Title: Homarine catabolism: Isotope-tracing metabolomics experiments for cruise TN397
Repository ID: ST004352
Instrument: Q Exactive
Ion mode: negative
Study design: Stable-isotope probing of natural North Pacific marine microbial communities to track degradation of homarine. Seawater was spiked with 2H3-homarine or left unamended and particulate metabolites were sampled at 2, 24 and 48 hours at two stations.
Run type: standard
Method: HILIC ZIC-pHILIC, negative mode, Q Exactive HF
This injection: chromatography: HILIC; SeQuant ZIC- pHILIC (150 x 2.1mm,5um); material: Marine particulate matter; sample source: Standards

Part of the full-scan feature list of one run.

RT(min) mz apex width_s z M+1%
22.76 61.9872 8.6e5 13 - -
22.76 82.0400 6.9e5 149 - -
22.76 120.0558 6.4e5 22 - -
22.76 105.0448 6.4e5 41 - -
22.84 132.9834 7.1e5 36 - -
22.84 76.9902 5.7e5 116 - -
22.96 120.0558 6.0e5 69 - -
23.04 107.0241 8.2e5 39 - -
23.04 105.0448 7.0e5 55 - -
23.04 93.0083 5.8e5 64 - -
23.04 99.0189 5.4e5 71 - -
23.06 97.0397 5.6e5 69 - -
23.07 66.0086 7.9e5 46 - -
23.15 132.0558 8.6e5 11 - -
23.17 98.0237 7.1e5 37 - -
23.20 61.9871 7.7e5 4 - -
23.23 74.9927 4.5e6 571 - -
23.24 65.0133 2.3e6 151 - -
23.24 66.0086 9.9e5 55 - -
23.29 132.0559 9.7e5 28 - -
23.29 107.0241 8.8e5 14 - -
23.29 76.9902 7.6e5 58 - -
23.29 93.0084 7.2e5 48 - -
23.29 90.0087 6.7e5 50 - -
23.29 163.0619 5.9e5 259 - -
23.31 92.0243 1.5e6 79 - -
23.35 132.9835 9.6e5 46 - -
23.35 75.9935 5.8e5 434 - -
23.37 61.9960 5.7e5 1073 - -
23.40 111.0190 5.6e5 38 - -
23.43 80.9641 7.8e5 32 - -
23.49 99.0189 7.4e5 23 - -
23.49 121.0398 5.9e5 52 - -
23.51 98.0237 9.3e5 19 - -
23.51 125.0347 6.6e5 44 - -
23.52 107.0241 8.9e5 9 - -
23.54 73.0158 1.1e6 13 - -
23.54 97.0397 7.0e5 34 1 9
23.55 94.9795 1.0e6 41 - -
23.55 81.0447 6.7e5 61 - -
